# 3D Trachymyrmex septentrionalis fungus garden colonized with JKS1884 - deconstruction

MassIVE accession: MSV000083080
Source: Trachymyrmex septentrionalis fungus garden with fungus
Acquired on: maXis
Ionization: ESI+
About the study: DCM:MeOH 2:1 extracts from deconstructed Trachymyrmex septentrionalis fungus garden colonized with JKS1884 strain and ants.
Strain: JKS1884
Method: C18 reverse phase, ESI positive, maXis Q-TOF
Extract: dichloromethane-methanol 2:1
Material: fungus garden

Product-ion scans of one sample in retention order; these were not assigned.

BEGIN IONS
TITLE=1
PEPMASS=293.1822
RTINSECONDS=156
95.0898 5
99.0454 3
102.0923 23
123.1185 25
132.0838 3
145.0505 8
150.9744 3
158.0955 3
179.0638 3
184.1691 6
187.0268 3
193.1368 6
194.1355 3
199.0364 3
202.1078 100
203.1094 7
228.1188 11
284.1844 7
END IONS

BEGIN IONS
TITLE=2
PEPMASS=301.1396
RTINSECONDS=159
98.0962 13
115.0443 4
116.0748 4
130.0429 4
142.0348 5
143.1181 4
144.1017 100
145.0528 4
145.1064 9
170.0976 4
173.0072 4
174.0675 4
176.0994 4
209.1310 15
247.9779 4
248.0548 4
257.1791 6
299.1317 5
END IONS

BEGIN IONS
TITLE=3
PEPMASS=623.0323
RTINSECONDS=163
287.9474 5
289.9435 6
331.9535 12
333.9491 5
351.9596 9
353.9528 5
393.9704 22
413.9769 13
415.9712 14
455.9867 20
457.9821 6
475.9931 23
477.9894 42
478.9876 5
540.0060 100
541.0073 13
558.0167 34
623.0322 94
END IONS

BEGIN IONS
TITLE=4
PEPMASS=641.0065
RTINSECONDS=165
203.1365 5
213.1203 8
231.0429 4
293.1708 9
316.0823 5
335.1915 5
338.2185 5
348.0161 6
353.1394 5
371.1428 7
373.1631 5
539.9806 6
582.0403 6
602.0219 100
603.0171 22
604.0140 4
637.9761 12
641.0085 18
END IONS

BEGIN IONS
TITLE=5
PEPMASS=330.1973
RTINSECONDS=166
110.0732 13
116.0718 19
116.1077 17
117.1108 10
123.1147 8
166.0495 14
173.1295 9
178.0462 7
213.1239 8
220.1082 9
233.1430 10
237.1350 51
261.1314 13
266.0846 8
274.1624 10
279.1432 11
284.0922 100
285.0891 9
END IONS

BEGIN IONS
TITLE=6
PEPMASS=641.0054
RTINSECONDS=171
130.0485 8
196.1006 7
213.1226 60
214.1186 7
227.0939 7
247.1164 9
251.1197 12
310.1679 8
321.1198 7
355.2412 7
362.1145 8
375.1047 7
540.0083 8
581.9892 8
600.3834 7
602.0195 100
603.0309 15
604.0356 8
END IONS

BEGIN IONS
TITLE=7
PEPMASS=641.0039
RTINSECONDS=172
175.0906 8
213.1217 35
214.1254 10
215.1331 7
289.1230 9
292.1709 7
306.0312 6
329.1283 7
346.0665 8
361.1338 6
366.2186 6
375.1129 8
409.2152 11
518.0022 6
539.9904 8
602.0198 100
603.0248 12
641.0038 7
END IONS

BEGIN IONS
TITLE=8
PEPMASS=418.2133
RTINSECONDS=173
110.0730 16
116.0695 14
166.0616 23
202.1068 100
213.1216 40
216.1246 47
220.1089 18
233.1397 29
248.1102 64
258.0855 89
259.0891 28
261.1329 46
262.1264 56
279.1458 33
376.1960 84
377.2058 23
413.1646 42
416.2318 21
END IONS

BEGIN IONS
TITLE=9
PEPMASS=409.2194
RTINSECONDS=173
97.0325 6
107.0857 8
140.0724 10
166.0539 8
175.0540 6
201.1256 6
220.0948 8
222.0990 6
231.0748 12
234.1015 7
239.0884 7
249.0863 6
259.0712 7
278.1009 7
391.2069 9
393.1914 7
407.2078 9
409.2175 100
END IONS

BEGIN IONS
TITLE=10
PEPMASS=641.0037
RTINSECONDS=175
159.0794 7
212.0755 9
213.1235 75
230.8998 8
255.0850 8
297.1612 8
301.0379 7
311.1723 9
324.0755 10
326.2126 10
327.2165 9
371.1160 9
391.0468 7
444.2370 8
583.0104 9
602.0191 100
603.0276 20
641.0035 20
END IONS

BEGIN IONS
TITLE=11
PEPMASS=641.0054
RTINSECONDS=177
213.1252 52
214.1065 11
270.0841 9
280.9810 8
286.9879 9
301.1275 9
314.0900 8
326.2043 8
351.1708 8
383.2592 9
396.9716 8
435.1791 8
582.0250 9
600.4078 12
602.0206 100
603.0121 14
617.9796 8
622.0212 25
END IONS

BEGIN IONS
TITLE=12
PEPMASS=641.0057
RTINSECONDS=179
199.0675 9
213.1259 29
229.1444 15
260.1690 10
279.1088 15
301.2051 10
307.0847 11
353.1505 11
418.1696 11
458.1824 10
477.9905 10
517.9978 13
540.0099 14
582.0306 13
602.0234 100
603.0303 11
622.0233 14
641.0143 10
END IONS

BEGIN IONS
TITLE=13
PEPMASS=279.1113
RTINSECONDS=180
102.0477 6
120.0815 10
121.0922 7
123.1221 6
124.0955 7
131.0880 8
135.0465 6
144.0435 21
145.0596 21
166.0455 8
174.0434 6
202.1091 11
226.1240 8
233.1346 17
236.0578 100
237.0604 21
277.1795 23
279.1141 71
END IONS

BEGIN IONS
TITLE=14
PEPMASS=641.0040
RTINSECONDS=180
152.0447 15
213.1232 26
220.1382 20
245.0998 17
247.0433 13
277.1772 21
287.1668 14
293.1754 13
310.1901 18
323.1516 13
339.2269 13
387.1851 16
389.1756 14
467.1447 20
540.0097 12
602.0157 100
603.0429 24
641.0004 14
END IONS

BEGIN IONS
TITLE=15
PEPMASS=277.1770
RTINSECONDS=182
113.0103 4
117.0687 4
119.0873 4
144.0459 44
145.0535 5
166.0545 4
191.0866 5
202.1108 8
205.0972 4
219.0625 4
233.1395 4
235.1427 4
236.0543 100
237.0046 4
237.0529 9
245.0711 4
247.0512 6
277.1768 32
END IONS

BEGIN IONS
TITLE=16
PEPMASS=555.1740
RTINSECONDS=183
110.0760 5
162.0643 5
185.0510 6
187.1045 5
212.0344 6
213.1200 10
221.0664 12
229.0341 11
247.0487 100
248.0494 9
253.1260 5
265.0587 29
269.0180 5
279.1131 10
381.0992 11
383.1042 13
401.1091 9
553.2374 7
END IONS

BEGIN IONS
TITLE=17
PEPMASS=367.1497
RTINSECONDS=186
105.0689 3
110.0753 4
144.1037 4
151.0387 4
157.1048 4
162.0510 2
178.0503 4
183.1164 3
190.0515 11
208.0603 100
209.0619 16
213.1272 4
218.0427 14
220.1051 3
233.1380 2
236.0600 2
248.1115 4
309.1551 3
END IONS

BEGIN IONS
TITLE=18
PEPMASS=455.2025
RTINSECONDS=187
105.0685 3
120.0825 11
130.0675 5
132.0821 47
133.0852 6
134.0929 4
147.0296 4
178.0867 100
179.0930 8
200.1447 3
250.1000 7
278.1021 25
279.1113 4
291.1774 5
292.1757 3
296.1126 83
297.0880 3
297.1170 12
END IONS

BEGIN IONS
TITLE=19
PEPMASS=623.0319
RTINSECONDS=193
289.9429 6
331.9551 11
351.9600 9
353.9548 5
373.9638 5
393.9700 23
395.9683 4
413.9770 14
415.9718 14
455.9876 19
457.9830 5
475.9928 22
477.9891 39
478.9893 5
540.0060 100
541.0077 11
558.0169 32
623.0325 95
END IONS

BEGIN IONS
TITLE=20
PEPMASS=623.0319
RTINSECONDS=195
289.9442 7
331.9537 12
333.9497 4
351.9597 9
353.9557 5
393.9697 25
395.9673 4
413.9775 15
415.9721 14
455.9864 20
457.9842 6
475.9940 22
477.9893 37
478.9871 5
540.0063 100
541.0090 12
558.0172 33
623.0327 93
END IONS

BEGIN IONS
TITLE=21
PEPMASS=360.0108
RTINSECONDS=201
99.0468 13
102.0913 9
113.0630 8
123.1204 11
124.1215 11
145.0478 10
159.0647 24
160.0693 14
176.0901 17
199.1797 7
202.1095 55
203.1102 12
216.1219 100
217.1295 28
218.1277 10
245.1493 16
260.9805 7
339.2226 8
END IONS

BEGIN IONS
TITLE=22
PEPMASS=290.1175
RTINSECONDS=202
123.1198 1
138.0880 1
202.1081 3
233.0478 19
234.0529 4
235.0437 2
236.0561 100
237.0658 3
237.1861 2
242.0533 24
243.0574 6
253.0248 2
254.0643 1
262.0861 15
264.0838 1
271.0918 15
282.0984 3
290.1164 20
END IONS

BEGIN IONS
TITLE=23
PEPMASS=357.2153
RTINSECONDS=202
123.1142 10
143.0930 6
145.0518 8
159.0660 26
176.0916 8
202.1081 53
203.1146 7
216.1239 100
217.1248 10
227.1362 7
245.1475 8
288.0474 9
298.0289 9
302.0235 8
316.0355 29
329.1176 10
345.1138 11
355.0959 26
END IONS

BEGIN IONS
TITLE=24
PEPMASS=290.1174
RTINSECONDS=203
213.0633 2
214.0735 1
233.0473 18
234.0546 7
235.0461 3
236.0556 100
237.0638 3
242.0533 37
243.0591 11
244.0456 1
254.0661 3
262.0852 25
262.1869 1
263.0838 2
271.0905 24
272.0945 1
282.0984 4
290.1193 22
END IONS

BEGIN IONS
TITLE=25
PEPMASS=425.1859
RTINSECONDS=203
191.1170 3
262.0869 6
265.1177 4
271.0916 10
271.1466 16
272.1422 4
282.0930 4
290.1191 100
291.1234 4
293.1259 14
294.1289 4
299.1246 54
300.1309 5
311.1353 4
323.1128 3
396.6544 4
423.2015 5
425.1852 30
END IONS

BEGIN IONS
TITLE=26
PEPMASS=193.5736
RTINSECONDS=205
96.0871 16
107.0567 21
109.0723 26
111.0397 15
113.9633 20
117.9630 19
118.0376 15
119.0882 15
121.0724 16
135.0449 100
136.1134 20
150.0417 23
182.0677 32
END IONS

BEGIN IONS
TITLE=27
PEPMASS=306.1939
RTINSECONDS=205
96.0819 64
132.1023 100
133.1067 26
160.1104 31
172.0364 29
178.1608 42
188.1411 46
189.0985 33
190.0551 37
200.1465 47
201.1506 43
218.1525 44
226.0788 28
228.1370 34
254.1192 68
255.1203 28
266.1145 53
291.1054 37
END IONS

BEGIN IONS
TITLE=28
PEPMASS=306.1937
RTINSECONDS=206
100.1139 38
132.1037 98
178.1595 78
186.0532 32
188.1456 32
189.0943 39
190.0505 39
200.1431 95
201.1470 49
206.1530 35
218.1541 34
238.1225 33
252.1032 33
254.1215 54
266.1140 53
278.1106 34
284.1247 33
291.1116 100
END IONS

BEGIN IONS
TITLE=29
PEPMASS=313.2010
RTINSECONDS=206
96.0813 10
100.1145 47
122.1008 8
146.1191 100
147.1247 8
160.1157 18
173.0873 8
178.1582 11
188.1424 14
190.0510 16
200.1445 15
218.1528 9
226.0870 10
228.1450 11
254.1150 15
255.1195 9
309.1225 47
311.1796 12
END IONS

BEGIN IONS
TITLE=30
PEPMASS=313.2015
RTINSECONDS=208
100.1138 100
145.0933 11
146.1188 98
160.1144 10
172.0413 12
173.1283 11
178.1568 19
180.0931 9
188.1449 17
189.0971 11
190.0500 22
200.1447 28
213.0668 9
224.1075 9
226.0850 9
254.1170 19
291.1154 9
309.1216 48
END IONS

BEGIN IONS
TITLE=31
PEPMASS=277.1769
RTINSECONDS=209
107.0867 3
118.0661 2
123.0473 7
136.0514 3
163.0751 2
166.0505 47
167.0738 3
171.1171 3
177.0717 3
178.0494 52
183.0573 3
192.0645 5
205.0962 3
215.1478 3
234.1119 40
251.0959 3
259.1662 2
277.1765 100
END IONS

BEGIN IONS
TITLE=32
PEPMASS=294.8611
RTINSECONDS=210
102.0907 5
109.1007 2
120.0784 4
123.1161 6
145.0513 9
147.0541 3
148.0881 3
163.1144 3
187.1448 5
195.1085 3
202.1081 27
216.1224 13
227.1322 3
228.1194 4
236.0567 12
245.1465 4
293.1258 100
293.1718 12
END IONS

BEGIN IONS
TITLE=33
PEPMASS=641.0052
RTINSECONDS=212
132.1062 14
169.1348 20
172.0798 14
197.1558 14
213.1234 52
226.1139 28
233.1217 14
234.1115 18
281.1126 15
285.2073 15
297.1456 14
386.1938 15
389.1906 13
392.2228 15
518.0407 14
602.0190 100
603.0187 31
638.2492 16
END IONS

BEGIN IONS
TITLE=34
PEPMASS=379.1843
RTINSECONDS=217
120.0825 3
166.0498 10
178.0499 20
195.1119 3
201.1621 2
204.0667 8
218.1365 3
220.0671 8
220.0974 100
221.1013 7
222.0755 9
232.0619 10
234.0844 3
234.1121 32
281.1507 3
299.1617 3
343.1570 3
377.1906 5
END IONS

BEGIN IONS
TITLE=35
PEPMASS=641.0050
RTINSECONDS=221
97.0273 10
119.0840 10
120.0822 14
213.1221 31
237.0363 11
262.1003 10
275.1650 15
297.1752 13
317.1389 10
359.1570 12
367.2047 12
387.1457 22
389.1918 47
391.2096 12
602.0215 100
603.0214 14
622.0267 10
641.0115 11
END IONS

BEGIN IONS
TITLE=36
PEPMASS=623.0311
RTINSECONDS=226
287.9449 5
289.9430 8
331.9533 10
351.9594 9
353.9534 5
373.9635 5
393.9707 22
413.9778 16
415.9712 15
455.9865 20
457.9822 6
475.9934 25
477.9879 40
478.9877 5
540.0049 100
541.0091 12
558.0158 33
623.0311 97
END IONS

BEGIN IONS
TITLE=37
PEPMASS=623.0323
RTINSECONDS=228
269.9378 5
289.9442 7
329.9575 5
331.9535 12
351.9599 8
393.9698 23
395.9649 5
413.9767 15
415.9722 15
455.9870 21
457.9832 7
475.9936 23
477.9893 40
478.9892 5
540.0057 100
541.0107 12
558.0160 36
623.0319 96
END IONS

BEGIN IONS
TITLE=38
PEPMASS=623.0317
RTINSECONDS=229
269.9373 5
287.9480 4
289.9427 7
331.9527 12
351.9592 9
353.9557 5
393.9706 23
395.9665 4
413.9759 16
415.9713 15
455.9885 20
457.9824 6
475.9927 23
477.9892 40
540.0048 100
541.0101 11
558.0159 33
623.0311 95
END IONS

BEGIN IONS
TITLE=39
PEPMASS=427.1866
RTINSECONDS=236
123.1186 2
137.0257 2
166.0506 3
178.0501 59
179.0512 7
192.0655 24
202.1059 5
213.1183 2
218.0474 2
224.0677 2
228.1224 2
234.1124 100
235.1169 14
236.0548 6
264.0628 2
266.0821 26
267.0825 11
275.2032 2
END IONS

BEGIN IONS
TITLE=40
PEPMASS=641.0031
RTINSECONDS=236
180.0758 8
218.1578 7
253.1908 7
301.2115 8
309.0885 9
317.0682 9
321.2043 7
338.9956 9
371.1781 8
435.1638 15
514.1781 8
582.0194 22
602.0228 100
603.0141 10
603.0515 14
622.0247 10
637.3145 7
640.9960 16
END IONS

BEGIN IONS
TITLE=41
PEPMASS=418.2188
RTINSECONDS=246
119.0897 6
133.1005 5
140.1116 6
147.0466 5
151.0829 4
186.0769 4
224.0398 4
227.1421 8
255.9837 4
257.0572 5
267.1403 4
273.1413 5
285.1862 7
343.1851 6
362.2052 5
374.2232 4
401.2339 4
418.2176 100
END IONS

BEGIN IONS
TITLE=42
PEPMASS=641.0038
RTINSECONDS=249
171.1183 9
184.0738 9
185.1274 8
194.0868 10
203.0996 8
215.1305 11
234.0840 9
304.0570 11
383.1474 12
457.2152 11
494.1759 12
517.9951 11
530.1202 8
537.9980 10
582.0241 17
596.1061 9
602.0226 100
603.0319 12
END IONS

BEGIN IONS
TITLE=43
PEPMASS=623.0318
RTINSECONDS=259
269.9376 4
289.9425 5
331.9533 13
351.9582 8
373.9628 5
393.9700 23
413.9757 16
415.9714 14
455.9878 19
457.9821 7
475.9933 26
477.9889 36
478.9854 5
540.0054 100
541.0085 11
558.0160 34
559.0214 5
623.0320 87
END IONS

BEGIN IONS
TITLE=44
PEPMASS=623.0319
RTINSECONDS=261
269.9373 4
289.9433 6
290.9271 4
331.9539 11
351.9592 8
353.9536 4
393.9703 20
413.9769 13
415.9721 13
455.9873 17
457.9836 6
475.9928 20
477.9886 40
478.9910 6
540.0053 99
541.0059 12
558.0161 32
623.0314 100
END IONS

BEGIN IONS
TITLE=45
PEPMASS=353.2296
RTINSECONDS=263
107.0880 9
124.1216 8
133.1025 10
135.1182 11
145.0519 8
147.1185 8
173.1279 8
183.1205 9
235.1460 8
241.1615 8
242.1961 8
253.1972 8
258.1899 8
263.1846 9
275.1987 11
351.1823 12
351.2120 9
353.2293 100
END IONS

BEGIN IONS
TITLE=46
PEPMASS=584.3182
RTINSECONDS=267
104.1095 25
184.0743 100
185.0729 7
213.1167 5
225.1560 5
233.0661 8
237.1529 7
258.1144 5
289.1220 5
312.1231 6
336.1012 4
406.2031 5
424.2034 9
455.2656 5
496.2338 5
516.3087 5
558.0115 18
582.3414 5
END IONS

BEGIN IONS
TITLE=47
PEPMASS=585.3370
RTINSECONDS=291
123.1161 20
126.0574 4
129.0817 4
145.0992 4
159.0639 13
163.0000 4
184.0757 23
202.1096 6
216.1239 100
217.1283 13
218.1306 4
242.1389 6
324.2188 12
349.1997 7
371.2138 18
372.2413 4
471.2621 6
558.0170 11
END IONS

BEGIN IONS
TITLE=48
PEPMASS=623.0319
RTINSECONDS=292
269.9358 5
289.9442 6
290.9270 4
329.9569 4
331.9539 12
351.9593 9
353.9559 5
393.9697 21
413.9766 16
415.9713 12
455.9860 19
457.9827 6
475.9936 22
477.9883 38
540.0054 100
541.0080 11
558.0165 30
623.0317 91
END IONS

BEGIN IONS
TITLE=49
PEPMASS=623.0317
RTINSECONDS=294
269.9370 4
329.9598 4
331.9528 12
333.9478 5
351.9593 8
353.9561 5
393.9699 21
395.9651 5
413.9763 15
415.9717 14
455.9872 20
457.9814 6
475.9950 21
477.9888 37
540.0056 100
541.0077 13
558.0164 33
623.0323 98
END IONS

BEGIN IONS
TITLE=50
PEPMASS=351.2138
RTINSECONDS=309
97.0249 7
123.0421 5
163.1100 18
180.1382 8
191.1022 9
205.1257 15
207.0997 100
208.1029 22
221.1149 12
222.1213 31
222.1845 6
223.1243 17
263.1284 45
275.1970 6
291.1601 7
317.2169 7
333.2000 6
349.1736 6
END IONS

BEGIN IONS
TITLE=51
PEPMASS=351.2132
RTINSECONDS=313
99.0463 8
121.0675 6
123.0481 6
133.9700 6
163.0276 8
165.0465 6
165.1044 6
175.0203 6
180.1437 6
208.1047 5
211.0916 50
212.0994 9
223.0971 5
227.1300 6
245.0723 12
247.0809 5
349.1717 6
351.2144 100
END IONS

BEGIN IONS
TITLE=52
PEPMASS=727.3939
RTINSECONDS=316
211.0647 14
215.0581 12
217.0735 19
227.0604 10
229.0748 56
231.0893 21
233.0707 13
241.0742 17
245.0702 10
247.0853 100
253.0744 13
255.0894 20
257.0707 16
259.0855 34
271.0865 24
273.1002 42
275.0805 14
283.0864 17
END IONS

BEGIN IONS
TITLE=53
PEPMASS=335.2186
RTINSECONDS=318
109.1024 8
119.0871 8
133.1027 8
145.0499 7
155.0825 10
173.1318 10
175.1489 10
177.1622 20
179.1159 8
181.1192 7
229.1632 6
229.1955 15
253.2010 6
287.2063 6
290.2156 6
331.2277 11
333.1983 36
335.2173 100
END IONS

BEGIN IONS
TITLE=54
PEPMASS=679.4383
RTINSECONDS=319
184.0691 3
207.0981 12
208.1021 3
221.1202 3
249.1062 3
271.0896 2
333.2013 29
334.2000 6
335.2197 100
336.2234 16
337.2319 6
347.1895 2
349.1620 2
349.1946 3
350.2062 3
367.2055 9
367.2437 4
369.1898 4
END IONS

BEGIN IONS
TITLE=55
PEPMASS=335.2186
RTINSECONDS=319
96.0934 9
105.0726 19
107.0872 11
121.1032 20
134.1090 8
136.0852 10
161.1326 19
175.1452 27
177.1642 26
207.0997 11
225.1174 10
227.1722 16
230.2014 9
235.0771 9
271.2071 12
289.2164 36
333.2057 16
335.2163 100
END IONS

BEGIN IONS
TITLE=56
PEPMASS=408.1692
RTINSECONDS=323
121.0272 15
139.0316 5
149.0602 100
150.0626 7
167.0723 13
195.1003 7
217.0822 14
235.0931 9
259.0484 45
260.0501 5
277.0643 5
279.0920 4
283.0872 3
287.0812 22
297.1000 5
315.1107 34
316.1108 5
333.1204 3
END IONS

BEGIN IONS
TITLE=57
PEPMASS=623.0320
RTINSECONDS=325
287.9480 5
289.9428 6
331.9538 11
351.9605 8
353.9536 5
393.9706 24
395.9656 5
413.9763 16
415.9733 16
455.9860 20
457.9815 6
475.9944 23
477.9890 42
478.9893 5
540.0066 100
541.0107 11
558.0171 35
623.0314 92
END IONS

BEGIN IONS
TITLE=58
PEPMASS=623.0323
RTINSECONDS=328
289.9437 4
331.9526 11
333.9507 5
351.9596 7
353.9553 4
393.9687 19
395.9659 4
413.9771 12
415.9709 11
455.9862 17
457.9832 7
475.9927 22
477.9897 36
478.9860 4
540.0062 91
541.0111 12
558.0165 31
623.0317 100
END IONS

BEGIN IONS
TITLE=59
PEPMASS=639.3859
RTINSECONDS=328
111.0829 3
119.0882 4
121.1091 4
135.0831 4
164.9180 3
201.0882 6
251.1616 3
286.9902 11
303.1528 8
305.0295 3
309.2029 4
331.1852 100
332.1908 19
333.1940 11
335.2182 14
407.4968 4
437.1890 4
602.0292 12
END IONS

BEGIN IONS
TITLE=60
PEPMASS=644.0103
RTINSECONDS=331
233.1074 4
279.2303 4
282.2811 10
300.2878 18
301.2879 5
315.1879 3
318.2986 100
319.3041 23
320.2679 3
320.3007 3
331.1849 23
332.1886 6
333.2039 18
334.2097 9
335.2200 65
336.2185 14
411.2049 3
644.0128 25
END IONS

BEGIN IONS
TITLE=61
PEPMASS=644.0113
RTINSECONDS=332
95.0886 3
179.0641 3
179.1077 3
279.2352 5
280.2527 5
300.2989 4
319.1625 5
331.1878 100
332.1931 27
333.1991 34
334.2076 3
334.2376 3
335.2192 30
336.2200 6
381.1396 3
541.9948 3
602.0181 4
644.0133 14
END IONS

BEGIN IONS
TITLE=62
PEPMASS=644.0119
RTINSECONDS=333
95.0916 8
116.0432 6
189.1310 7
202.9350 7
239.0736 7
289.0176 7
331.1863 100
332.1895 29
333.1611 8
333.1985 40
334.2002 9
335.2186 18
337.1054 20
365.2129 7
388.2414 7
542.0138 7
602.0178 10
644.0132 10
END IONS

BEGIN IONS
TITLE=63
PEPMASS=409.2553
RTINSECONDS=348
131.0876 6
135.1200 4
153.0553 4
169.0480 18
170.0559 5
183.0636 7
211.0953 11
226.1156 17
231.0585 5
275.1199 5
276.2293 4
280.1638 10
281.1355 100
282.1359 14
321.1665 57
322.1689 12
407.3000 4
409.2523 5
END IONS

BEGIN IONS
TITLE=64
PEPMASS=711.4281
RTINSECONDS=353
107.0098 12
166.0980 9
184.0723 44
191.1060 19
194.1260 9
204.1117 7
207.0953 16
221.1154 52
222.1175 19
233.1127 15
249.1084 8
250.1179 8
251.1248 29
279.1194 24
349.1630 7
367.2084 100
368.2034 25
369.2138 12
END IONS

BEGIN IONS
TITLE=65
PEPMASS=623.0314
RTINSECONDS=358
289.9442 8
290.9265 4
291.9392 5
331.9531 11
351.9608 9
393.9713 19
395.9659 6
413.9755 16
415.9735 12
455.9872 17
457.9808 5
475.9916 22
477.9890 34
478.9863 4
540.0060 100
541.0066 11
558.0151 33
623.0315 96
END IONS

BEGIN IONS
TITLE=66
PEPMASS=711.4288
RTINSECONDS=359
166.0963 1
179.1051 2
180.1090 1
184.0739 31
185.0779 1
195.0991 100
196.1037 11
207.0998 3
367.2071 18
368.2137 4
709.4290 1
END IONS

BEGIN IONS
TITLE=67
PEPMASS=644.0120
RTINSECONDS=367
135.0791 13
153.0887 1
205.1199 1
206.1279 100
223.1300 4
247.1316 5
257.1070 1
269.1053 1
287.1172 2
317.2066 2
333.2026 4
335.2191 38
336.2202 1
351.1824 2
END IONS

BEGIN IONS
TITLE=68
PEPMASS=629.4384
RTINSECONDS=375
206.1271 2
207.0997 16
208.1007 3
247.1291 12
248.1337 3
317.1569 3
317.2069 100
318.2105 14
319.2184 4
333.2001 4
335.2218 8
336.2270 2
337.1580 4
337.2307 2
339.1917 2
351.1817 7
365.1311 2
369.1877 2
END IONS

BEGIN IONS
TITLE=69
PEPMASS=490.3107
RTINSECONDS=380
125.0883 5
133.0848 7
147.1206 5
177.1155 25
180.1142 9
181.1002 5
197.1323 7
206.1299 7
214.1296 5
221.1414 7
231.1764 6
245.1889 9
247.1660 8
249.1844 5
287.2028 6
481.2609 6
488.3533 7
490.3105 100
END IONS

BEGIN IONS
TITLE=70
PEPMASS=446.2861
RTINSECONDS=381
107.0875 14
133.0833 19
173.0938 11
187.1474 12
189.1174 9
204.1500 12
207.1144 16
241.1599 9
283.1725 15
284.1711 15
287.1481 10
331.1775 9
375.2007 14
394.2828 12
443.2917 11
443.7766 9
444.3294 11
446.2871 100
END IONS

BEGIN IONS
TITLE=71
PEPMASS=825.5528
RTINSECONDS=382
133.0874 2
177.1149 1
178.1156 1
184.0730 1
187.1416 1
202.1053 1
271.1408 1
311.1890 1
319.1958 1
321.2369 1
340.3096 1
481.2937 1
497.2807 2
514.3179 1
581.3926 1
613.4808 1
823.5916 1
825.5558 100
END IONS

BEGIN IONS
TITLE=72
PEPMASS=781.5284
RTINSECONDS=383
133.0902 1
184.0730 1
337.2371 1
465.2938 3
466.2963 1
467.3101 2
468.3163 1
481.2937 1
482.2920 1
483.3141 1
484.3203 1
781.5276 100
END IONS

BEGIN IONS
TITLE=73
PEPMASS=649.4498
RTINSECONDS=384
149.0933 1
235.1305 11
236.1330 1
337.2349 5
338.2373 1
649.4487 100
END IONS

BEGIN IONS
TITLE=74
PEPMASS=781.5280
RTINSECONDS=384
109.1100 1
133.0816 1
184.0742 3
235.1275 3
236.1363 1
247.0846 1
275.1100 1
317.2075 1
337.2359 3
342.3094 1
465.3026 4
466.3011 2
467.3092 6
468.3133 2
469.3316 1
483.3028 2
484.3117 2
781.5281 100
END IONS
